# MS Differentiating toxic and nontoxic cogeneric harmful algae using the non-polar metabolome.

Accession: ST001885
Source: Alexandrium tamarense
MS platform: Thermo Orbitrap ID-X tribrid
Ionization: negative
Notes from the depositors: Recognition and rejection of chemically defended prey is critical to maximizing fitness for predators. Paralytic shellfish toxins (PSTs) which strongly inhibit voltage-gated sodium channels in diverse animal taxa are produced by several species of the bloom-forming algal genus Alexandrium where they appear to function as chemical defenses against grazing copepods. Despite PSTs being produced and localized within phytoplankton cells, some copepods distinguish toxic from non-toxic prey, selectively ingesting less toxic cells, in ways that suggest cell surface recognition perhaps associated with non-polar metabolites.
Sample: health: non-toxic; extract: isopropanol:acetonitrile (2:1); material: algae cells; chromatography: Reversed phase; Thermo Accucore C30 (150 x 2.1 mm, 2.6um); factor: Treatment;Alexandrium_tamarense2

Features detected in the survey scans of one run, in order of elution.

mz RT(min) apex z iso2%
887.484 2.32 9.5e5 1 -
449.364 2.32 9.0e5 - -
453.290 2.32 8.7e5 - -
767.462 2.32 8.3e5 1 -
231.932 2.32 7.6e5 - -
667.479 2.32 7.2e5 - -
893.494 2.32 6.3e5 - -
428.159 2.32 5.2e5 - -
465.336 2.32 5.0e5 - -
789.493 2.32 4.4e5 - -
897.534 2.32 4.1e5 - -
739.500 2.32 3.8e5 - -
502.376 2.32 3.6e5 - -
642.467 2.32 3.2e5 - -
971.520 2.32 2.9e5 - -
717.425 2.32 2.9e5 - -
684.514 2.32 2.8e5 - -
741.552 2.32 2.7e5 - -
783.527 2.32 2.6e5 - -
509.362 2.32 2.5e5 - -
585.473 2.32 2.5e5 - -
769.511 2.32 2.4e5 - -
517.368 2.32 2.2e5 - -
707.420 2.33 7.8e5 1 -
907.510 2.33 6.8e5 - -
777.446 2.33 5.4e5 - -
757.436 2.33 5.2e5 1 -
962.932 2.33 4.9e5 - -
619.361 2.33 4.9e5 - -
882.538 2.33 3.2e5 - -
174.828 2.33 2.3e5 - -
919.510 2.33 2.3e5 - -
531.383 2.33 2.3e5 - -
867.485 2.34 4.3e5 - -
172.832 2.34 3.5e5 - -
795.457 2.34 3.3e5 - -
733.392 2.34 3.2e5 2 -
383.353 2.34 3.2e5 - -
168.836 2.35 1.0e6 - -
172.830 2.35 6.9e5 - -
174.829 2.35 4.3e5 - -
667.421 2.35 3.8e5 - -
890.564 2.35 2.7e5 - -
847.486 2.36 3.6e5 - -
441.386 2.37 2.9e5 - -
809.473 2.37 2.5e5 - -
377.268 2.38 9.0e5 - -
854.564 2.38 3.0e5 - -
597.473 2.38 8.0e5 - -
669.377 2.38 4.9e5 - -
849.501 2.38 4.9e5 - -
837.548 2.38 4.7e5 1 -
779.462 2.38 4.6e5 - -
793.441 2.38 4.6e5 - -
497.349 2.39 1.1e6 - -
625.468 2.39 1.1e6 - -
455.302 2.39 9.3e5 1 -
757.420 2.39 9.0e5 1 -
909.525 2.39 8.4e5 1 -
695.510 2.39 8.3e5 1 -
455.338 2.39 8.3e5 - -
894.541 2.39 8.2e5 - -
527.396 2.39 7.6e5 - -
421.275 2.39 7.4e5 - -
625.362 2.39 7.3e5 - -
463.380 2.39 6.8e5 - -
643.338 2.39 6.1e5 - -
627.484 2.39 5.9e5 - -
327.290 2.39 5.6e5 - -
563.431 2.39 5.5e5 - -
441.395 2.39 5.1e5 - -
613.468 2.39 5.1e5 - -
663.484 2.39 5.1e5 - -
569.405 2.39 5.1e5 - -
430.195 2.39 4.9e5 - -
443.302 2.39 4.7e5 - -
583.494 2.39 4.3e5 - -
612.456 2.39 4.3e5 - -
465.336 2.39 4.1e5 - -
687.393 2.39 3.9e5 - -
927.493 2.39 3.9e5 - -
759.451 2.39 3.8e5 - -
597.413 2.39 3.7e5 - -
767.568 2.39 3.6e5 - -
705.531 2.39 3.6e5 - -
741.516 2.39 2.8e5 - -
979.567 2.39 2.7e5 - -
353.306 2.40 1.1e6 - -
495.370 2.40 1.0e6 - -
623.452 2.40 9.9e5 - -
468.378 2.40 9.8e5 - -
921.526 2.40 9.4e5 1 -
479.375 2.40 8.7e5 1 -
593.442 2.40 8.7e5 - -
665.500 2.40 8.6e5 1 -
805.488 2.40 8.1e5 - -
681.494 2.40 8.0e5 1 -
621.473 2.40 7.5e5 - -
525.381 2.40 7.3e5 - -
540.436 2.40 7.3e5 - -
549.417 2.40 6.2e5 - -
577.447 2.40 6.1e5 - -
173.435 2.40 6.0e5 - -
679.479 2.40 6.0e5 - -
509.362 2.40 6.0e5 - -
739.537 2.40 6.0e5 - -
553.389 2.40 5.7e5 - -
669.494 2.40 5.7e5 - -
737.521 2.40 5.5e5 - -
697.489 2.40 5.5e5 - -
639.520 2.40 5.4e5 - -
641.440 2.40 5.4e5 - -
641.500 2.40 5.4e5 - -
853.543 2.40 5.3e5 - -
525.454 2.40 5.2e5 - -
707.510 2.40 5.0e5 - -
947.541 2.40 4.9e5 - -
793.584 2.40 4.9e5 - -
533.422 2.40 4.6e5 - -
355.321 2.40 4.5e5 - -
784.427 2.40 4.5e5 - -
591.463 2.40 4.4e5 - -
751.537 2.40 4.4e5 - -
341.269 2.40 4.3e5 - -
711.542 2.40 4.3e5 - -
682.534 2.40 4.2e5 - -
649.468 2.40 4.2e5 - -
767.531 2.40 4.2e5 - -
607.421 2.40 4.2e5 - -
669.437 2.40 4.2e5 - -
380.280 2.40 4.0e5 - -
255.233 2.40 3.9e5 - -
779.568 2.40 3.8e5 - -
925.606 2.40 3.8e5 - -
677.500 2.40 3.7e5 - -
540.400 2.40 3.6e5 - -
809.579 2.40 3.5e5 - -
735.542 2.40 3.4e5 - -
556.429 2.40 3.3e5 - -
691.515 2.40 3.2e5 - -
610.440 2.40 3.1e5 - -
919.557 2.40 2.8e5 - -
908.575 2.40 2.6e5 - -
765.516 2.40 2.5e5 - -
611.489 2.41 1.2e6 1 -
883.509 2.41 1.1e6 1 -
653.500 2.41 1.1e6 1 -
541.449 2.41 9.8e5 1 -
675.425 2.41 9.3e5 2 -
618.377 2.41 8.3e5 - -
787.477 2.41 8.0e5 1 -
579.426 2.41 7.7e5 1 -
679.515 2.41 7.6e5 1 -
521.422 2.41 7.5e5 1 -
635.489 2.41 7.1e5 - -
635.506 2.41 6.6e5 - -
742.430 2.41 6.3e5 - -
683.510 2.41 6.1e5 - -
499.365 2.41 5.9e5 - -
787.427 2.41 5.8e5 - -
599.395 2.41 5.4e5 - -
624.492 2.41 5.3e5 - -
775.467 2.41 5.2e5 - -
709.526 2.41 5.0e5 1 -
749.461 2.41 4.9e5 - -
753.552 2.41 4.8e5 1 -
808.522 2.41 4.5e5 - -
777.483 2.41 4.4e5 - -
607.361 2.41 4.4e5 - -
823.595 2.41 4.2e5 - -
786.428 2.41 4.1e5 - -
795.563 2.41 4.1e5 - -
513.453 2.41 3.8e5 - -
668.482 2.41 3.7e5 - -
759.472 2.41 3.5e5 - -
512.441 2.41 3.4e5 - -
709.435 2.41 3.4e5 - -
843.428 2.41 3.4e5 - -
781.584 2.41 3.0e5 - -
826.446 2.41 3.0e5 - -
855.559 2.41 3.0e5 - -
545.362 2.41 3.0e5 - -
561.319 2.41 2.8e5 - -
593.478 2.42 1.1e6 1 -
857.506 2.42 1.0e6 1 -
607.458 2.42 9.3e5 - -
399.312 2.42 9.1e5 - -
883.590 2.42 8.1e5 1 -
728.451 2.42 7.3e5 - -
498.425 2.42 6.2e5 - -
669.354 2.42 6.0e5 - -
721.526 2.42 5.6e5 - -
609.400 2.42 5.2e5 - -
626.472 2.42 4.7e5 - -
781.547 2.42 4.5e5 - -
1012.928 2.42 4.1e5 - -
655.515 2.42 4.0e5 - -
834.514 2.42 4.0e5 - -
653.427 2.42 4.0e5 - -
652.524 2.42 3.6e5 - -
795.599 2.42 3.5e5 - -
598.476 2.42 3.5e5 - -
826.533 2.42 3.4e5 - -
783.563 2.42 3.1e5 - -
863.436 2.42 2.8e5 - -
449.328 2.42 2.4e5 - -
899.585 2.43 1.1e6 1 -
467.411 2.43 9.2e5 1 -
555.462 2.43 8.6e5 1 -
651.484 2.43 8.1e5 1 -
397.369 2.43 6.9e5 - -
685.435 2.43 6.8e5 - -
645.437 2.43 6.6e5 - -
723.542 2.43 6.0e5 - -
640.487 2.43 5.8e5 - -
697.526 2.43 5.4e5 - -
397.296 2.43 5.2e5 - -
903.551 2.43 4.7e5 - -
765.552 2.43 4.1e5 - -
895.544 2.43 3.4e5 - -
867.559 2.44 1.0e6 1 -
665.406 2.44 5.9e5 - -
393.259 2.44 5.7e5 - -
401.291 2.44 5.1e5 - -
279.233 2.44 4.5e5 - -
1017.543 2.44 3.9e5 - -
911.549 2.44 3.3e5 - -
597.509 2.44 3.3e5 - -
484.373 2.44 3.2e5 - -
1006.547 2.44 2.4e5 - -
455.211 2.45 1.1e6 - -
962.932 2.45 6.3e5 - -
377.268 2.45 5.1e5 - -
536.361 2.45 4.8e5 - -
622.477 2.45 4.7e5 - -
545.399 2.45 3.4e5 - -
659.391 2.45 3.1e5 - -
617.381 2.45 3.0e5 - -
447.276 2.45 2.8e5 - -
156.981 2.45 2.8e5 - -
621.377 2.46 9.4e5 1 -
576.354 2.46 6.7e5 1 -
159.975 2.46 5.9e5 - -
591.365 2.46 5.8e5 - -
1255.870 2.46 4.7e5 1 -
1073.544 2.46 3.2e5 - -
925.476 2.46 2.9e5 - -
724.545 2.46 2.4e5 - -
170.833 2.46 2.3e5 - -
671.453 2.46 2.2e5 - -
803.474 2.46 2.1e5 - -
405.268 2.47 4.5e5 - -
441.203 2.47 2.4e5 - -
465.302 2.48 1.1e6 - -
703.443 2.48 4.1e5 - -
905.579 2.48 3.6e5 - -
903.526 2.48 3.6e5 1 -
929.542 2.48 3.0e5 2 -
842.528 2.48 2.9e5 - -
855.436 2.48 2.3e5 - -
755.470 2.49 6.9e5 1 -
952.545 2.49 6.5e5 2 -
932.590 2.49 5.6e5 1 -
842.422 2.49 4.2e5 1 -
1860.089 2.49 3.5e5 1 57
899.517 2.49 3.1e5 1 -
954.050 2.49 2.3e5 - -
613.411 2.49 2.1e5 - -
808.477 2.49 8.7e5 1 -
848.553 2.49 8.2e5 1 -
631.396 2.49 7.9e5 1 -
654.377 2.49 4.0e5 - -
832.558 2.49 3.0e5 1 -
990.489 2.49 2.7e5 - -
989.486 2.49 2.6e5 - -
727.443 2.49 2.4e5 - -
745.457 2.49 2.4e5 - -
522.426 2.49 2.0e5 - -
684.514 2.49 1.7e5 - -
325.275 2.50 9.0e5 - -
845.472 2.50 7.5e5 1 -
857.575 2.50 3.2e5 - -
485.349 2.50 2.8e5 - -
668.425 2.50 2.5e5 - -
635.431 2.50 2.3e5 - -
564.354 2.51 8.4e5 1 -
742.444 2.51 5.2e5 - -
883.554 2.51 3.6e5 - -
1062.925 2.51 3.1e5 - -
403.265 2.51 2.8e5 - -
409.369 2.51 2.6e5 - -
469.427 2.51 2.5e5 - -
1665.958 2.51 2.3e5 - -
431.338 2.51 2.3e5 - -
1112.922 2.51 2.0e5 - -
311.259 2.52 7.5e5 - -
772.477 2.52 7.0e5 1 -
807.493 2.52 6.3e5 1 65
657.354 2.52 5.6e5 - -
581.515 2.52 3.7e5 - -
525.381 2.52 3.5e5 - -
472.321 2.52 2.8e5 - -
525.254 2.52 2.8e5 - -
821.615 2.52 1.7e5 - -
488.266 2.53 1.0e6 1 -
971.658 2.53 7.7e5 1 -
581.329 2.53 6.0e5 - -
667.421 2.53 5.5e5 - -
641.315 2.53 5.4e5 - -
744.454 2.53 4.8e5 - -
523.474 2.53 4.7e5 1 -
555.329 2.53 4.6e5 - -
897.570 2.53 4.1e5 1 -
1137.586 2.53 4.1e5 - -
518.327 2.53 3.8e5 - -
881.636 2.53 2.9e5 - -
666.495 2.53 2.6e5 - -
995.193 2.53 2.4e5 - -
912.561 2.53 2.1e5 - -
684.505 2.53 2.0e5 - -
649.468 2.53 1.9e5 - -
694.534 2.53 1.9e5 - -
749.440 2.53 1.8e5 - -
726.561 2.53 1.8e5 - -
951.553 2.54 1.0e6 1 74
1075.559 2.54 8.1e5 1 27
961.582 2.54 8.0e5 1 27
805.478 2.54 6.9e5 1 -
772.501 2.54 5.6e5 - -
669.376 2.54 5.2e5 - -
735.451 2.54 5.0e5 1 -
772.454 2.54 4.9e5 - -
671.391 2.54 4.6e5 - -
546.345 2.54 4.5e5 - -
962.637 2.54 3.7e5 1 -
299.099 2.54 3.0e5 - -
341.269 2.54 2.9e5 - -
898.606 2.54 2.8e5 - -
535.402 2.54 2.7e5 - -
773.441 2.54 2.5e5 - -
550.457 2.54 2.5e5 - -
1029.569 2.54 2.4e5 1 -
821.485 2.54 2.3e5 - -
892.580 2.54 2.0e5 - -
636.492 2.54 1.9e5 - -
797.579 2.54 1.9e5 - -
819.490 2.54 1.8e5 - -
880.544 2.54 1.7e5 - -
650.463 2.55 9.8e5 1 -
839.564 2.55 9.5e5 1 -
499.365 2.55 8.0e5 1 -
491.411 2.55 5.8e5 1 -
855.595 2.55 4.9e5 - -
865.543 2.55 2.9e5 1 -
655.442 2.55 2.6e5 - -
599.370 2.55 2.3e5 - -
684.451 2.55 2.2e5 - -
961.517 2.56 4.0e5 1 -
629.381 2.56 3.9e5 - -
876.585 2.56 2.8e5 - -
729.459 2.56 1.8e5 - -
903.657 2.56 1.8e5 - -
327.254 2.56 1.7e5 - -
765.495 2.56 1.6e5 - -
521.459 2.57 5.8e5 - -
949.517 2.57 5.5e5 1 -
613.386 2.57 3.1e5 - -
534.308 2.57 1.7e5 - -
693.452 2.58 4.6e5 1 -
710.435 2.58 4.3e5 - -
609.400 2.58 2.8e5 - -
830.564 2.58 2.2e5 - -
963.488 2.59 5.9e5 1 -
1903.040 2.59 3.8e5 - -
759.416 2.59 3.7e5 - -
927.512 2.59 2.2e5 - -
1041.504 2.60 8.6e5 1 -
669.437 2.60 3.0e5 - -
1465.970 2.60 2.9e5 - -
590.427 2.60 2.7e5 - -
868.507 2.60 2.4e5 - -
869.575 2.61 6.9e5 1 -
529.366 2.61 6.1e5 1 -
693.437 2.61 3.0e5 - -
855.559 2.61 2.2e5 - -
581.351 2.61 2.1e5 - -
735.578 2.61 2.0e5 - -
479.411 2.61 1.0e6 - -
709.432 2.61 7.8e5 - -
707.547 2.61 5.0e5 1 -
705.458 2.61 3.2e5 - -
522.462 2.61 2.5e5 - -
707.583 2.61 2.5e5 - -
719.547 2.61 2.5e5 - -
168.836 2.61 2.2e5 - -
170.833 2.61 2.2e5 - -
896.538 2.61 2.1e5 - -
619.494 2.61 2.0e5 - -
625.541 2.61 2.0e5 - -
843.489 2.61 2.0e5 - -
